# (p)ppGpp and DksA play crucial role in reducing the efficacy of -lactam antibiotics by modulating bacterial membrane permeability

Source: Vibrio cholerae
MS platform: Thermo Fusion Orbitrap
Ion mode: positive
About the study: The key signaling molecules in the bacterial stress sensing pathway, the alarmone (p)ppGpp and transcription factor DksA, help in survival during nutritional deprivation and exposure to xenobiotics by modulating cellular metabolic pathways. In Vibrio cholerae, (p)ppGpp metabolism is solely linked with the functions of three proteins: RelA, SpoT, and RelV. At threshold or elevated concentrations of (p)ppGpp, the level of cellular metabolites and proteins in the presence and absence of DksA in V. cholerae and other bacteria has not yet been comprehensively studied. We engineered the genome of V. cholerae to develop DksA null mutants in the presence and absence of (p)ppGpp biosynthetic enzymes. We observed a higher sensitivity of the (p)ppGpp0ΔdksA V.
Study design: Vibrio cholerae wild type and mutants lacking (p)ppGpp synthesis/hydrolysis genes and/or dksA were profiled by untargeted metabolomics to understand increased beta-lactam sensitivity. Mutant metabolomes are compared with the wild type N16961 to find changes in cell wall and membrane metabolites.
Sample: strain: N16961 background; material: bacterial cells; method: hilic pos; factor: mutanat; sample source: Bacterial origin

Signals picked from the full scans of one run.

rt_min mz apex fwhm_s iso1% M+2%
17.94 195.123 1.2e4 12 - -
17.97 219.174 8.5e3 224 - -
17.97 86.060 8.5e3 248 - -
17.97 142.086 6.1e3 85 - -
18.00 116.986 6.7e3 123 - -
18.00 355.012 5.7e3 62 - -
18.03 79.021 5.1e4 220 - -
18.03 252.919 6.3e3 78 - -
18.03 211.169 6.0e3 138 - -
18.06 127.112 8.0e3 179 - -
18.06 332.811 6.2e3 122 - -
18.09 466.140 2.5e4 225 - -
18.09 141.164 2.0e4 740 - -
18.09 195.123 1.2e4 12 - -
18.09 263.249 1.0e4 57 - -
18.09 122.060 6.7e3 176 - -
18.09 426.694 6.3e3 117 - -
18.12 287.222 7.7e4 376 - -
18.12 234.243 1.7e4 216 - -
18.12 75.092 1.3e4 107 - -
18.12 158.997 1.2e4 279 - -
18.18 171.102 7.2e3 105 - -
18.21 140.115 1.7e4 190 - -
18.21 143.107 1.6e4 174 - -
18.21 86.097 5.8e3 9 - -
18.24 420.319 3.7e4 655 - -
18.24 81.070 1.5e4 204 - -
18.24 200.173 1.2e4 232 - -
18.27 176.092 6.8e3 53 - -
18.27 173.117 6.7e3 232 - -
18.32 199.169 7.6e4 140 - -
18.32 429.089 1.2e4 124 - -
18.32 95.060 7.6e3 130 - -
18.35 101.060 2.3e4 618 - -
18.35 368.722 6.3e3 135 - -
18.38 283.263 7.7e3 110 - -
18.38 458.629 5.9e3 27 - -
18.38 324.711 5.8e3 30 - -
18.41 447.117 2.4e4 201 - -
18.41 152.128 1.5e4 261 - -
18.41 217.216 9.3e3 177 - -
18.41 183.102 8.8e3 117 - -
18.41 195.088 7.4e3 170 - -
18.44 125.096 1.1e4 234 - -
18.44 239.201 6.3e3 39 - -
18.47 137.133 4.3e4 248 - -
18.47 255.232 1.3e4 263 - -
18.47 73.065 1.3e4 131 - -
18.47 111.081 9.8e3 147 - -
18.47 331.284 6.2e3 147 - -
18.47 306.243 5.7e3 44 - -
18.50 153.127 2.7e4 264 - -
18.50 195.123 1.0e4 21 - -
18.50 372.746 7.9e3 98 - -
18.50 129.091 6.6e3 186 - -
18.50 408.723 5.7e3 28 - -
18.53 288.225 1.6e4 240 - -
18.53 133.086 1.3e4 268 - -
18.53 185.154 1.1e4 238 - -
18.53 155.107 9.5e3 231 - -
18.53 151.112 8.9e3 140 - -
18.53 348.311 7.2e3 183 - -
18.53 143.082 5.9e3 193 - -
18.56 124.039 5.4e4 110 - -
18.56 171.138 1.9e4 218 - -
18.56 139.075 1.7e4 250 - -
18.56 371.101 1.6e4 163 - -
18.56 127.075 7.9e3 112 - -
18.56 172.133 7.2e3 28 - -
18.56 181.122 6.2e3 128 - -
18.59 136.022 3.8e4 447 - -
18.59 84.045 7.6e3 188 - -
18.59 227.201 7.5e3 236 - -
18.59 236.113 6.5e3 121 - -
18.59 485.073 5.7e3 43 - -
18.62 305.252 2.3e4 279 - -
18.62 195.123 1.1e4 9 - -
18.62 207.174 1.0e4 202 - -
18.62 113.060 7.6e3 169 - -
18.65 79.021 5.1e4 69 - -
18.65 157.086 8.2e3 140 - -
18.65 138.919 7.5e3 243 - -
18.65 170.118 5.9e3 89 - -
18.68 364.733 5.9e3 91 - -
18.71 70.065 7.1e3 55 - -
18.74 217.107 2.2e4 566 - -
18.74 118.069 8.9e3 204 - -
18.74 174.113 6.9e3 73 - -
18.74 128.107 6.4e3 99 - -
18.77 253.216 6.2e3 137 - -
18.80 219.018 1.3e4 202 - -
18.80 159.113 1.3e4 577 - -
18.80 141.091 9.6e3 185 - -
18.80 169.122 9.1e3 208 - -
18.80 466.149 6.7e3 41 - -
18.80 290.277 6.0e3 43 - -
18.86 139.050 1.3e4 733 - -
18.86 215.164 1.0e4 204 - -
18.89 268.831 1.1e4 41 - -
18.92 163.133 9.7e4 746 - -
18.92 203.223 6.2e4 328 - -
18.92 104.071 1.3e4 364 - -
18.92 138.136 6.7e3 41 - -
18.92 611.184 6.6e3 32 - -
18.92 162.076 6.2e3 50 - -
18.95 213.185 9.7e3 328 - -
18.98 190.107 6.0e3 87 - -
18.98 352.762 5.9e3 82 - -
19.00 89.060 1.3e4 504 - -
19.00 132.066 1.2e4 339 - -
19.00 125.071 1.0e4 272 - -
19.00 167.107 8.5e3 241 - -
19.00 410.720 5.9e3 25 - -
19.00 104.079 5.8e3 66 - -
19.03 218.034 1.8e4 254 - -
19.03 263.249 9.8e3 62 - -
19.03 372.319 6.9e3 160 - -
19.03 141.066 6.3e3 146 - -
19.06 131.082 2.3e4 738 - -
19.06 200.184 6.9e3 41 - -
19.06 144.066 6.8e3 328 - -
19.06 142.086 6.0e3 46 - -
19.09 176.093 6.8e3 18 - -
19.12 195.123 1.3e4 14 - -
19.12 187.133 6.4e3 28 - -
19.12 274.827 5.8e3 176 - -
19.15 109.101 7.7e3 254 - -
19.15 334.790 5.8e3 30 - -
19.15 266.839 5.8e3 44 - -
19.15 376.788 5.7e3 50 - -
19.18 115.075 1.3e4 261 - -
19.21 123.055 4.2e4 146 9 -
19.21 297.217 2.6e4 467 19 -
19.21 102.055 8.2e3 277 - -
19.21 114.055 6.5e3 167 - -
19.24 289.141 6.2e3 55 - -
19.27 200.128 8.1e3 192 - -
19.27 177.112 5.8e3 76 - -
19.33 271.227 1.5e4 218 - -
19.33 272.222 8.6e3 25 - -
19.33 112.076 8.4e3 114 - -
19.33 484.653 6.6e3 28 - -
19.33 269.248 6.4e3 183 - -
19.36 194.118 4.6e4 777 - -
19.36 151.097 1.8e4 655 - -
19.36 129.102 7.4e3 90 - -
19.39 299.258 1.9e4 9 - -
19.39 297.243 1.1e4 9 - -
19.39 440.268 7.9e3 9 - -
19.39 323.299 6.1e3 87 - -
19.42 389.095 4.5e4 9 - -
19.42 373.121 1.2e4 7 - -
19.42 375.079 1.2e4 11 - -
19.42 416.268 8.4e3 7 - -
19.45 403.111 4.0e4 7 - -
19.45 166.086 1.6e4 722 - -
19.45 226.180 1.4e4 36 - -
19.45 463.028 1.2e4 7 - -
19.45 477.043 8.5e3 9 - -
19.45 344.227 6.8e3 12 - -
19.48 195.123 1.3e4 30 - -
19.48 310.201 8.8e3 16 - -
19.48 137.107 6.7e3 154 - -
19.51 150.113 2.4e4 151 - -
19.51 111.067 7.1e3 87 - -
19.54 332.162 4.4e4 12 24 -
19.54 446.238 1.0e4 14 - -
19.54 490.265 9.1e3 12 - -
19.54 332.280 8.0e3 12 - -
19.54 376.306 7.0e3 7 - -
19.54 177.055 6.7e3 131 - -
19.57 484.254 6.4e4 9 - -
19.57 169.134 3.8e4 34 - -
19.57 688.520 3.0e4 7 - -
19.57 327.008 2.5e4 12 - -
19.57 329.005 2.5e4 16 - -
19.57 228.196 2.3e4 9 - -
19.57 732.547 2.3e4 9 - -
19.57 528.411 2.2e4 9 - -
19.57 484.384 2.2e4 7 - -
19.57 572.437 2.0e4 7 - -
19.57 818.359 2.0e4 9 - -
19.57 278.175 1.8e4 14 - -
19.57 790.589 1.7e4 11 - -
19.57 660.490 1.7e4 7 - -
19.57 616.463 1.5e4 9 - -
19.57 176.093 1.4e4 30 - -
19.57 212.165 1.3e4 14 - -
19.57 776.573 1.2e4 7 - -
19.57 577.371 1.0e4 14 - -
19.57 308.280 1.0e4 7 - -
19.57 173.082 8.1e3 21 - -
19.57 314.269 7.7e3 16 - -
19.57 331.002 7.6e3 21 - -
19.57 556.275 7.4e3 7 - -
19.60 540.447 9.4e4 9 31 -
19.60 512.416 9.1e4 7 32 -
19.60 658.510 8.9e4 7 33 -
19.60 468.390 8.4e4 9 28 -
19.60 556.442 8.1e4 7 37 -
19.60 584.473 8.0e4 9 25 -
19.60 343.296 7.7e4 7 - -
19.60 600.468 6.4e4 7 39 -
19.60 628.500 6.4e4 9 - -
19.60 424.363 6.2e4 9 - -
19.60 702.536 5.3e4 7 43 -
19.60 644.495 5.0e4 9 34 -
19.60 590.426 4.1e4 9 31 -
19.60 546.400 4.1e4 9 38 -
19.60 746.563 3.5e4 9 48 -
19.60 672.526 3.4e4 9 - -
19.60 634.453 2.9e4 9 - -
19.60 346.277 2.9e4 9 - -
19.60 415.212 2.9e4 11 28 -
19.60 716.552 2.5e4 7 - -
19.60 678.479 2.3e4 7 - -
19.60 209.165 2.1e4 9 - -
19.60 458.348 2.0e4 7 - -
19.60 238.180 2.0e4 12 - -
19.60 440.358 1.9e4 7 - -
19.60 532.384 1.8e4 7 - -
19.60 194.154 1.7e4 18 - -
19.60 591.387 1.7e4 9 - -
19.60 722.505 1.7e4 7 - -
19.60 620.437 1.6e4 7 - -
19.60 576.411 1.6e4 7 - -
19.60 396.332 1.6e4 9 - -
19.60 306.300 1.5e4 94 - -
19.60 288.253 1.5e4 11 - -
19.60 635.413 1.4e4 9 - -
19.60 459.308 1.4e4 9 - -
19.60 547.361 1.4e4 7 - -
19.60 223.096 1.3e4 16 - -
19.60 267.172 1.3e4 11 - -
19.60 760.578 1.3e4 7 - -
19.60 488.358 1.2e4 7 - -
19.60 98.071 1.2e4 101 - -
19.60 679.439 1.1e4 9 - -
19.60 766.531 1.1e4 7 - -
19.60 330.264 9.8e3 12 - -
19.60 294.206 9.0e3 12 - -
19.60 174.077 6.1e3 21 - -
19.63 317.115 9.8e4 9 17 -
19.63 496.421 8.5e4 11 28 -
19.63 452.395 6.7e4 9 25 -
19.63 394.353 6.1e4 11 - -
19.63 205.086 5.5e4 9 13 -
19.63 432.238 5.5e4 11 25 -
19.63 293.175 5.2e4 11 - -
19.63 371.327 3.9e4 7 - -
19.63 473.265 3.9e4 9 37 -
19.63 408.368 3.8e4 9 - -
19.63 343.154 3.2e4 9 - -
19.63 380.337 3.1e4 9 - -
19.63 307.190 3.0e4 11 - -
19.63 502.374 2.9e4 7 - -
19.63 208.170 2.6e4 12 - -
19.63 210.185 2.0e4 11 - -
19.63 381.110 2.0e4 7 - -
19.63 503.335 1.8e4 9 - -
19.63 428.337 1.5e4 9 - -
19.63 237.196 1.5e4 12 - -
19.63 272.258 1.4e4 12 - -
19.63 453.168 1.2e4 7 - -
19.63 331.131 1.2e4 9 - -
19.63 399.358 1.2e4 7 - -
19.63 404.956 1.1e4 12 - -
19.63 377.326 1.0e4 7 - -
19.63 561.377 1.0e4 9 - -
19.63 290.269 1.0e4 55 - -
19.63 321.206 8.7e3 7 - -
19.63 368.220 7.5e3 9 - -
19.63 124.087 5.7e3 151 - -
19.66 315.123 4.6e4 9 - -
19.66 353.079 4.4e4 9 - -
19.66 394.308 4.1e4 20 25 -
19.66 332.149 4.1e4 9 - -
19.66 149.060 4.0e4 9 - -
19.66 163.075 2.7e4 9 - -
19.66 253.979 2.7e4 14 - -
19.66 352.321 2.2e4 11 - -
19.66 360.181 2.1e4 7 - -
19.66 318.206 1.8e4 11 - -
19.66 507.228 1.8e4 9 - -
19.66 88.022 1.8e4 9 - -
19.66 402.956 1.7e4 9 - -
19.66 335.014 1.6e4 7 - -
19.66 364.342 1.5e4 14 - -
19.66 425.305 1.3e4 7 - -
19.66 300.290 1.2e4 11 - -
19.66 356.316 1.2e4 11 - -
19.66 313.143 1.1e4 7 - -
19.66 148.025 1.0e4 7 - -
19.66 303.289 1.0e4 9 - -
19.66 320.316 1.0e4 23 - -
19.66 382.332 9.9e3 7 - -
19.66 336.326 9.7e3 11 - -
19.66 310.310 8.1e3 20 - -
19.68 356.352 7.8e4 16 20 -
19.68 338.342 7.3e4 14 20 -
19.68 367.238 6.6e4 9 24 -
19.68 251.981 5.8e4 16 - -
19.68 384.347 5.1e4 14 26 -
19.68 388.342 4.1e4 12 - -
19.68 429.240 4.0e4 12 - -
19.68 125.107 3.6e4 23 - -
19.68 409.272 3.4e4 14 24 -
19.68 414.406 3.3e4 16 - -
19.68 422.303 2.8e4 16 - -
19.68 442.400 2.1e4 16 - -
19.68 701.005 1.6e4 7 - -
19.68 372.746 7.2e3 71 - -
19.68 384.772 7.0e3 11 - -
19.68 641.445 6.6e3 9 - -
19.71 191.104 2.0e4 37 - -
19.71 399.347 1.2e4 11 - -
19.71 449.337 1.1e4 12 - -
19.71 235.123 9.2e3 9 - -
19.71 541.393 7.9e3 11 - -
19.71 311.164 7.1e3 11 - -
19.71 416.374 6.3e3 14 - -
19.74 447.347 1.3e4 14 - -
19.74 122.097 9.1e3 34 - -
19.74 408.723 8.0e3 71 - -
19.74 352.762 7.3e3 50 - -
19.74 86.060 5.9e3 48 - -
19.74 257.248 5.9e3 34 - -
19.77 353.222 4.9e4 14 - -
19.77 457.272 1.2e4 14 - -
19.77 243.183 9.6e3 14 - -
19.77 269.100 8.4e3 30 - -
19.80 531.408 3.3e4 16 30 -
19.80 462.361 1.6e4 21 - -
19.80 444.405 1.5e4 21 32 -
19.80 569.364 1.3e4 14 - -
19.80 170.154 1.0e4 25 - -
19.80 292.798 9.0e3 62 - -
19.80 546.653 7.0e3 46 - -
19.80 364.733 6.9e3 119 - -
19.83 139.123 3.5e4 28 - -
19.83 174.160 2.1e4 169 - -
19.83 427.378 1.8e4 25 26 -
19.83 482.656 5.9e3 18 - -
19.86 181.170 7.1e4 20 - -
19.86 178.873 4.5e4 454 - -
19.86 354.226 1.2e4 18 - -
19.86 169.076 1.0e4 18 - -
19.86 250.865 6.7e3 36 - -
19.86 334.790 6.7e3 44 - -
19.89 237.233 2.2e4 12 - -
19.89 483.291 9.3e3 39 - -
19.89 308.772 8.3e3 57 - -
19.89 292.793 6.5e3 50 - -
19.92 663.454 8.0e4 23 52 -
19.92 209.201 2.0e4 12 - -
19.92 223.217 1.6e4 14 - -
19.95 195.186 8.1e4 12 13 -
19.95 721.507 6.6e4 20 49 13
19.95 701.410 2.9e4 21 42 -
19.95 167.154 2.5e4 20 - -
19.95 97.076 8.5e3 30 - -
19.95 708.511 7.1e3 12 - -
19.95 556.369 7.0e3 21 - -
19.95 110.071 6.4e3 59 - -
19.95 133.134 6.0e3 27 - -
19.95 221.138 6.0e3 37 - -
19.98 515.413 4.1e4 21 39 -
19.98 288.290 2.8e4 21 19 -
19.98 573.466 1.8e4 18 33 -
20.01 244.792 2.5e4 115 - -
20.01 326.738 1.7e4 89 - -
20.01 537.395 1.1e4 23 - -
20.01 560.471 6.8e3 20 - -
20.04 202.180 3.3e4 59 - -
20.04 153.139 2.3e4 25 - -
20.04 274.274 2.3e4 14 - -
20.04 228.818 1.5e4 105 - -
20.07 536.604 7.4e3 83 - -
20.07 442.655 7.1e3 18 - -
20.07 612.182 6.9e3 18 - -
20.07 562.627 6.9e3 73 - -
20.10 316.727 2.1e4 105 - -
20.10 111.092 1.4e4 46 - -
20.10 532.562 7.8e3 75 - -
20.10 460.626 7.8e3 78 - -
20.10 380.707 7.5e3 60 - -
20.10 410.720 7.2e3 57 - -
20.10 286.777 6.9e3 89 - -
20.10 84.081 6.6e3 80 - -
20.10 286.785 6.4e3 21 - -
20.13 382.699 1.4e4 85 - -
20.13 600.520 9.4e3 28 - -
20.13 276.832 7.9e3 57 - -
20.13 112.051 5.7e3 36 - -
20.16 684.203 2.2e4 43 70 42
20.16 436.647 6.0e3 25 - -
20.19 94.930 7.5e4 199 - -
20.19 221.111 2.5e4 14 - -
20.19 168.862 1.7e4 138 - -
20.19 163.123 1.5e4 20 - -
